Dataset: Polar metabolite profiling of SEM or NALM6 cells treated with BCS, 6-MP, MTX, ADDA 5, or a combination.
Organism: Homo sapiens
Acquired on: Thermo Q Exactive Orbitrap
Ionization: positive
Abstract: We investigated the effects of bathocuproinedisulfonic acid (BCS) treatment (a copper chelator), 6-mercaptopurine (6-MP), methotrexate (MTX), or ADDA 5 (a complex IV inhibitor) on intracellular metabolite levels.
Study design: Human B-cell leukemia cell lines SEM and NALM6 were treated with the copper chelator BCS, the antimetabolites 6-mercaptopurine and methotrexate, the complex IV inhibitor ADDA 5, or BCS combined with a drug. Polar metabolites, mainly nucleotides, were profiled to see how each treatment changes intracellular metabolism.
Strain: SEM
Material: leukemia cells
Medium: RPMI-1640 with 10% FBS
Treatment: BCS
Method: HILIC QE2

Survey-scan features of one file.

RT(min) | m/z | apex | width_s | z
1.84 | 85.842 | 1.4e5 | 6 | -
1.87 | 399.250 | 1.1e6 | 12 | -
1.87 | 813.681 | 1.1e6 | 23 | 1
1.87 | 720.551 | 9.7e5 | 14 | 1
1.87 | 692.557 | 9.6e5 | 13 | 1
1.87 | 776.580 | 6.9e5 | 12 | 1
1.87 | 690.541 | 6.2e5 | 14 | 1
1.87 | 81.505 | 5.9e5 | 13 | -
1.87 | 438.972 | 5.7e5 | 13 | -
1.87 | 87.063 | 5.5e5 | 10 | -
1.87 | 312.326 | 5.4e5 | 12 | -
1.87 | 466.175 | 5.2e5 | 12 | -
1.87 | 716.522 | 5.2e5 | 23 | 1
1.87 | 84.396 | 4.7e5 | 16 | -
1.87 | 449.148 | 4.5e5 | 12 | -
1.87 | 87.175 | 4.1e5 | 16 | -
1.87 | 738.542 | 4.0e5 | 17 | 1
1.87 | 778.536 | 3.5e5 | 16 | 1
1.87 | 410.940 | 3.2e5 | 10 | -
1.87 | 81.618 | 3.1e5 | 12 | -
1.87 | 722.510 | 2.8e5 | 17 | -
1.87 | 79.841 | 2.4e5 | 12 | -
1.87 | 740.556 | 2.4e5 | 12 | -
1.87 | 692.521 | 2.4e5 | 10 | -
1.87 | 92.956 | 2.3e5 | 12 | -
1.87 | 257.185 | 2.3e5 | 10 | -
1.87 | 86.950 | 2.2e5 | 17 | -
1.87 | 223.064 | 2.1e5 | 12 | -
1.87 | 81.170 | 2.0e5 | 7 | -
1.89 | 275.112 | 1.1e6 | 10 | -
1.89 | 754.535 | 1.0e6 | 14 | 1
1.89 | 342.191 | 1.0e6 | 10 | -
1.89 | 78.174 | 6.5e5 | 22 | -
1.89 | 421.317 | 5.5e5 | 13 | -
1.89 | 392.254 | 5.1e5 | 12 | -
1.89 | 680.521 | 5.0e5 | 17 | -
1.89 | 742.573 | 4.4e5 | 16 | 1
1.89 | 401.341 | 4.4e5 | 14 | -
1.89 | 820.583 | 3.6e5 | 13 | 1
1.89 | 343.153 | 3.6e5 | 12 | -
1.89 | 81.393 | 2.9e5 | 28 | -
1.89 | 78.503 | 2.7e5 | 20 | -
1.89 | 78.286 | 2.7e5 | 23 | -
1.89 | 717.590 | 2.3e5 | 12 | -
1.89 | 89.840 | 2.3e5 | 23 | -
1.89 | 205.086 | 2.3e5 | 26 | -
1.89 | 313.143 | 2.2e5 | 26 | -
1.89 | 664.527 | 2.1e5 | 10 | -
1.92 | 255.122 | 9.9e5 | 10 | -
1.92 | 425.011 | 8.1e5 | 12 | -
1.92 | 378.968 | 7.8e5 | 12 | -
1.92 | 193.122 | 7.4e5 | 17 | -
1.92 | 870.994 | 6.6e5 | 10 | -
1.92 | 453.368 | 6.2e5 | 16 | -
1.92 | 125.000 | 5.9e5 | 19 | -
1.92 | 771.568 | 5.5e5 | 23 | -
1.92 | 728.521 | 4.8e5 | 14 | -
1.92 | 866.038 | 4.4e5 | 10 | -
1.92 | 299.161 | 4.4e5 | 10 | -
1.92 | 731.604 | 4.0e5 | 19 | -
1.92 | 678.505 | 3.9e5 | 14 | -
1.92 | 456.983 | 3.5e5 | 9 | -
1.92 | 354.336 | 3.3e5 | 25 | -
1.92 | 294.227 | 3.2e5 | 10 | -
1.92 | 799.601 | 3.2e5 | 22 | -
1.92 | 281.174 | 2.9e5 | 13 | -
1.92 | 462.966 | 2.9e5 | 7 | -
1.92 | 87.398 | 2.9e5 | 28 | -
1.92 | 252.997 | 2.9e5 | 10 | -
1.92 | 294.206 | 2.6e5 | 22 | -
1.92 | 84.619 | 2.5e5 | 26 | -
1.92 | 84.283 | 2.4e5 | 17 | -
1.92 | 255.195 | 2.4e5 | 13 | -
1.92 | 281.247 | 2.4e5 | 7 | -
1.92 | 297.242 | 2.1e5 | 12 | -
1.94 | 209.117 | 1.1e6 | 10 | -
1.94 | 237.112 | 1.1e6 | 10 | -
1.94 | 295.190 | 8.9e5 | 12 | 1
1.94 | 675.542 | 6.8e5 | 23 | 1
1.94 | 84.507 | 5.4e5 | 26 | -
1.94 | 387.193 | 5.3e5 | 12 | -
1.94 | 277.200 | 5.0e5 | 16 | -
1.94 | 336.326 | 5.0e5 | 22 | -
1.94 | 256.850 | 4.8e5 | 14 | -
1.94 | 331.002 | 4.6e5 | 10 | -
1.94 | 159.065 | 4.4e5 | 16 | -
1.94 | 449.349 | 4.4e5 | 12 | -
1.94 | 689.557 | 4.1e5 | 14 | -
1.94 | 277.179 | 4.1e5 | 14 | -
1.94 | 251.000 | 4.0e5 | 13 | -
1.94 | 105.033 | 4.0e5 | 16 | -
1.94 | 98.984 | 3.8e5 | 12 | -
1.94 | 223.169 | 2.8e5 | 23 | -
1.94 | 743.541 | 2.8e5 | 10 | -
1.94 | 279.231 | 2.6e5 | 14 | -
1.94 | 295.227 | 2.4e5 | 9 | -
1.94 | 253.216 | 2.3e5 | 13 | -
1.94 | 115.075 | 2.3e5 | 23 | -
1.97 | 293.174 | 6.1e5 | 14 | -
1.97 | 269.211 | 5.5e5 | 14 | -
1.97 | 352.320 | 5.5e5 | 25 | -
1.97 | 502.293 | 4.9e5 | 12 | -
1.97 | 267.195 | 4.6e5 | 12 | -
1.97 | 306.125 | 4.2e5 | 15 | -
1.97 | 485.358 | 4.1e5 | 10 | -
1.97 | 502.041 | 3.5e5 | 13 | -
1.97 | 265.179 | 3.3e5 | 15 | -
1.97 | 253.180 | 3.1e5 | 10 | -
1.97 | 424.026 | 3.0e5 | 9 | -
1.97 | 172.141 | 3.0e5 | 22 | -
1.97 | 439.352 | 2.7e5 | 12 | -
1.97 | 269.174 | 2.7e5 | 9 | -
1.97 | 241.180 | 2.7e5 | 13 | -
1.97 | 291.253 | 2.6e5 | 10 | -
1.97 | 343.187 | 2.4e5 | 6 | -
1.97 | 815.694 | 2.4e5 | 56 | -
1.99 | 209.060 | 6.1e5 | 15 | -
1.99 | 195.138 | 5.7e5 | 23 | -
1.99 | 501.115 | 5.5e5 | 13 | -
1.99 | 549.978 | 4.8e5 | 13 | -
1.99 | 251.200 | 4.5e5 | 12 | -
1.99 | 237.185 | 3.8e5 | 16 | -
1.99 | 249.185 | 3.5e5 | 19 | -
1.99 | 293.196 | 3.3e5 | 12 | -
1.99 | 227.200 | 2.7e5 | 13 | -
1.99 | 133.101 | 2.7e5 | 32 | -
1.99 | 139.112 | 2.3e5 | 26 | -
1.99 | 344.206 | 1.9e5 | 12 | -
2.01 | 209.154 | 7.7e5 | 22 | -
2.01 | 269.138 | 6.6e5 | 10 | -
2.01 | 175.148 | 5.3e5 | 22 | -
2.01 | 167.107 | 5.0e5 | 15 | -
2.01 | 255.159 | 4.8e5 | 10 | -
2.01 | 123.080 | 4.7e5 | 28 | -
2.01 | 101.060 | 4.2e5 | 13 | -
2.01 | 288.253 | 4.2e5 | 9 | -
2.01 | 225.196 | 3.2e5 | 13 | -
2.01 | 239.200 | 2.4e5 | 7 | -
2.01 | 305.268 | 2.4e5 | 13 | -
2.01 | 281.139 | 2.3e5 | 32 | -
2.01 | 551.975 | 2.0e5 | 9 | -
2.01 | 360.180 | 2.0e5 | 10 | -
2.01 | 221.154 | 1.7e5 | 15 | -
2.01 | 267.159 | 1.6e5 | 10 | -
2.04 | 192.138 | 9.5e5 | 13 | -
2.04 | 378.987 | 9.1e5 | 12 | -
2.04 | 544.340 | 8.7e5 | 15 | -
2.04 | 309.227 | 8.3e5 | 10 | -
2.04 | 254.211 | 7.5e5 | 13 | -
2.04 | 193.159 | 6.2e5 | 23 | -
2.04 | 211.169 | 5.8e5 | 16 | -
2.04 | 181.122 | 3.8e5 | 12 | -
2.04 | 568.339 | 3.1e5 | 13 | -
2.04 | 179.143 | 2.8e5 | 15 | -
2.04 | 570.355 | 2.7e5 | 13 | -
2.04 | 205.159 | 2.7e5 | 15 | -
2.04 | 365.095 | 2.5e5 | 7 | -
2.04 | 482.324 | 2.4e5 | 18 | -
2.04 | 233.174 | 2.2e5 | 12 | -
2.04 | 185.117 | 2.2e5 | 28 | -
2.04 | 235.169 | 2.1e5 | 16 | -
2.04 | 480.344 | 1.9e5 | 9 | -
2.04 | 149.132 | 1.9e5 | 12 | -
2.04 | 256.227 | 1.5e5 | 10 | -
2.06 | 217.107 | 6.5e5 | 12 | -
2.06 | 214.180 | 6.5e5 | 26 | -
2.06 | 242.175 | 4.6e5 | 13 | -
2.06 | 295.211 | 4.4e5 | 10 | -
2.06 | 487.099 | 4.1e5 | 15 | -
2.06 | 546.356 | 3.1e5 | 15 | -
2.06 | 332.070 | 3.0e5 | 12 | -
2.06 | 197.154 | 2.3e5 | 15 | -
2.06 | 464.283 | 2.3e5 | 12 | -
2.06 | 165.127 | 2.2e5 | 13 | -
2.06 | 510.356 | 2.1e5 | 9 | -
2.06 | 219.174 | 1.9e5 | 10 | -
2.09 | 91.054 | 4.8e5 | 15 | -
2.09 | 272.222 | 4.4e5 | 13 | -
2.09 | 393.159 | 4.1e5 | 13 | -
2.09 | 352.132 | 4.0e5 | 10 | -
2.09 | 494.324 | 3.3e5 | 12 | -
2.09 | 225.148 | 3.3e5 | 19 | -
2.09 | 153.091 | 2.8e5 | 20 | -
2.09 | 258.206 | 2.5e5 | 17 | -
2.09 | 123.117 | 2.5e5 | 25 | -
2.09 | 241.143 | 2.4e5 | 28 | -
2.09 | 207.159 | 2.2e5 | 9 | -
2.09 | 161.132 | 2.1e5 | 22 | -
2.09 | 241.170 | 2.1e5 | 12 | -
2.09 | 142.032 | 2.0e5 | 9 | -
2.09 | 223.133 | 1.7e5 | 23 | -
2.09 | 288.217 | 1.7e5 | 9 | -
2.09 | 95.085 | 1.5e5 | 22 | -
2.09 | 107.070 | 1.5e5 | 15 | -
2.11 | 163.133 | 7.5e5 | 13 | -
2.11 | 380.164 | 6.1e5 | 13 | -
2.11 | 250.063 | 6.1e5 | 12 | -
2.11 | 307.111 | 5.6e5 | 9 | -
2.11 | 356.014 | 4.7e5 | 12 | -
2.11 | 473.083 | 4.7e5 | 20 | -
